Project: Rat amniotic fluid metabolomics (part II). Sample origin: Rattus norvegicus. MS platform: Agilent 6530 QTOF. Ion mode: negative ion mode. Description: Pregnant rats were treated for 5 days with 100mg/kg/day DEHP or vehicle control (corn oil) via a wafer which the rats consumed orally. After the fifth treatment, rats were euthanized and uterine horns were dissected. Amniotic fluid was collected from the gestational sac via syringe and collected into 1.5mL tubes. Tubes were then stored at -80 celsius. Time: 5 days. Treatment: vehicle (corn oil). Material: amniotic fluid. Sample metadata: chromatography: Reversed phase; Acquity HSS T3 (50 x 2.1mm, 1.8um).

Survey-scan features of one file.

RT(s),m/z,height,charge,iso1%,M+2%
689,178.975,1.8e3,-,-,-
689,956.966,1.3e3,-,-,-
689,216.936,1.2e3,-,-,-
689,300.904,1.1e3,-,-,-
690,378.918,1.3e3,-,-,-
691,230.955,1.0e3,-,-,-
693,600.389,3.3e3,1,39,47
693,265.850,9.4e2,-,-,-
694,213.081,1.6e3,-,-,-
696,239.903,9.9e2,-,-,-
697,130.957,1.6e3,-,-,-
699,255.821,1.2e3,-,-,-
702,253.051,3.7e3,-,-,-
702,130.954,1.5e3,-,-,-
702,136.862,1.0e3,-,-,-
703,219.846,1.3e3,-,-,-
703,207.929,1.4e3,-,-,-
703,378.916,1.1e3,-,-,-
703,170.943,9.8e2,-,-,-
704,159.102,3.4e3,-,-,-
704,146.935,9.4e2,-,-,-
706,205.839,1.1e3,-,-,-
706,207.052,9.2e2,-,-,-
707,306.926,1.1e3,-,-,-
711,238.932,9.4e2,-,-,-
711,255.113,1.6e3,-,-,-
712,255.229,9.7e2,-,-,-
712,230.955,1.2e3,-,-,-
713,265.851,1.1e3,-,-,-
713,239.903,1.0e3,-,-,-
714,359.124,4.9e3,1,18,-
715,207.049,9.2e2,-,-,-
716,347.149,3.2e3,1,27,-
716,130.953,1.4e3,-,-,-
717,255.824,9.2e2,-,-,-
719,162.839,1.1e3,-,-,-
720,130.955,1.5e3,-,-,-
720,230.955,1.1e3,-,-,-
723,378.920,1.1e3,-,-,-
726,130.956,1.9e3,-,-,-
729,267.848,1.0e3,-,-,-
729,255.114,1.2e3,-,-,-
730,331.130,2.0e3,1,34,-
731,219.846,1.6e3,-,-,-
731,316.947,9.2e2,-,-,-
732,146.937,9.3e2,-,-,-
733,170.943,9.5e2,-,-,-
734,197.022,1.0e3,-,-,-
736,171.102,1.3e3,-,-,-
738,214.145,2.4e3,-,-,-
739,256.954,1.0e3,-,-,-
740,130.957,1.8e3,-,-,-
740,257.818,1.1e3,-,-,-
742,257.820,1.2e3,-,-,-
744,161.045,9.8e2,-,-,-
744,136.863,9.2e2,-,-,-
745,190.928,1.8e3,-,-,-
745,130.953,1.8e3,-,-,-
747,235.925,1.5e3,-,-,-
747,146.937,1.1e3,-,-,-
748,265.853,1.2e3,-,-,-
751,130.953,2.0e3,-,-,-
753,178.975,1.7e3,-,-,-
755,301.120,1.2e3,-,-,-
759,239.903,1.0e3,-,-,-
762,230.953,1.1e3,-,-,-
763,300.902,1.2e3,-,-,-
766,146.939,1.0e3,-,-,-
768,239.127,9.2e2,-,-,-
769,173.118,3.2e3,1,14,-
769,178.971,1.2e3,-,-,-
769,315.174,9.0e2,-,-,-
769,265.853,1.2e3,-,-,-
770,146.936,1.2e3,-,-,-
771,221.843,9.5e2,-,-,-
773,235.924,1.4e3,-,-,-
773,170.943,1.0e3,-,-,-
776,130.953,2.2e3,-,-,-
779,267.847,1.0e3,-,-,-
780,331.155,1.6e3,-,-,-
780,201.112,1.3e3,-,-,-
782,257.818,1.2e3,-,-,-
782,269.045,1.3e3,-,-,-
782,327.051,1.2e3,-,-,-
783,313.121,9.9e2,-,-,-
785,130.950,2.1e3,-,-,-
785,146.938,1.3e3,-,-,-
788,256.954,1.0e3,-,-,-
788,175.959,1.1e3,-,-,-
789,178.974,1.7e3,-,-,-
790,209.117,9.2e2,-,-,-
791,235.926,1.4e3,-,-,-
792,225.064,9.9e2,-,-,-
793,238.079,9.1e2,-,-,-
793,235.924,1.3e3,-,-,-
796,224.062,2.1e3,2,33,-
797,219.847,1.2e3,-,-,-
797,190.935,1.4e3,-,-,-
798,130.948,2.7e3,-,-,-
799,146.936,1.1e3,-,-,-
799,217.867,1.0e3,-,-,-
800,152.978,1.0e3,-,-,-
800,223.097,3.3e3,-,-,-
800,146.940,1.2e3,-,-,-
800,269.175,1.1e3,-,-,-
801,178.974,1.6e3,-,-,-
801,190.931,1.6e3,-,-,-
801,238.928,1.0e3,-,-,-
802,215.869,1.2e3,-,-,-
803,207.929,1.8e3,-,-,-
804,221.843,1.0e3,-,-,-
805,152.979,1.3e3,-,-,-
805,130.952,2.4e3,-,-,-
807,313.120,1.1e3,-,-,-
809,219.847,1.3e3,-,-,-
809,300.902,1.1e3,-,-,-
810,146.936,1.0e3,-,-,-
811,381.123,3.0e3,1,25,31
812,345.146,2.3e3,1,26,-
812,217.865,9.5e2,-,-,-
813,178.974,1.7e3,-,-,-
813,239.903,1.1e3,-,-,-
813,232.915,2.0e3,-,-,-
816,230.955,1.3e3,-,-,-
819,957.970,2.8e3,1,21,-
819,238.931,9.1e2,-,-,-
820,161.045,9.7e2,-,-,-
820,956.980,1.1e3,-,-,-
823,267.848,9.7e2,-,-,-
824,170.942,9.7e2,-,-,-
825,230.954,1.1e3,-,-,-
826,178.976,1.4e3,-,-,-
826,146.936,9.9e2,-,-,-
829,230.956,9.7e2,-,-,-
833,175.959,1.3e3,-,-,-
833,232.915,2.1e3,-,-,-
834,225.068,9.5e2,-,-,-
834,215.869,1.4e3,-,-,-
835,372.903,1.1e3,-,-,-
835,256.953,9.0e2,-,-,-
837,146.938,1.2e3,-,-,-
837,345.146,2.3e3,-,-,-
837,152.981,9.4e2,-,-,-
838,381.122,3.7e3,1,23,37
839,265.851,1.4e3,-,-,-
839,221.843,1.1e3,-,-,-
842,300.903,1.0e3,-,-,-
844,313.119,4.7e3,1,24,-
845,170.870,9.5e2,-,-,-
848,233.081,1.1e3,-,-,-
849,207.931,1.7e3,-,-,-
849,119.945,9.0e2,-,-,-
850,146.937,1.2e3,-,-,-
851,251.128,1.0e3,-,-,-
852,217.865,1.0e3,-,-,-
853,389.197,2.7e3,1,26,-
854,379.168,3.9e3,1,33,39
855,239.903,1.2e3,-,-,-
855,224.564,9.8e2,-,-,-
856,230.955,1.1e3,-,-,-
857,207.838,1.4e3,-,-,-
857,238.078,1.2e3,-,-,-
858,173.118,1.8e3,-,-,-
858,248.961,2.2e3,-,-,-
859,235.925,1.4e3,-,-,-
859,267.846,1.0e3,-,-,-
862,187.134,9.2e2,-,-,-
863,230.953,9.0e2,-,-,-
864,255.822,1.3e3,-,-,-
866,347.186,1.7e3,1,28,-
867,146.935,1.0e3,-,-,-
868,178.974,1.7e3,-,-,-
868,349.098,1.0e3,-,-,-
869,313.120,3.9e3,1,19,-
869,119.907,9.3e2,-,-,-
870,136.863,1.0e3,-,-,-
871,280.168,3.1e3,1,23,40
871,258.170,1.9e3,1,22,-
871,290.197,9.5e2,-,-,-
871,329.189,2.7e3,1,20,-
871,221.842,1.1e3,-,-,-
872,257.819,1.4e3,-,-,-
872,177.092,1.0e3,-,-,-
873,115.040,3.0e3,-,-,-
873,361.125,1.6e3,1,29,-
873,130.949,3.8e3,-,-,-
873,361.128,1.8e3,1,27,-
875,235.923,1.4e3,-,-,-
878,225.149,2.5e3,1,24,-
879,230.955,1.1e3,-,-,-
880,145.930,1.1e3,-,-,-
881,217.865,9.0e2,-,-,-
881,207.932,1.6e3,-,-,-
881,440.888,9.1e2,-,-,-
883,413.200,1.5e3,1,31,-
884,119.907,9.0e2,-,-,-
888,225.066,1.2e3,-,-,-
889,294.885,9.1e2,-,-,-
890,209.084,3.1e3,-,-,-
890,178.970,1.3e3,-,-,-
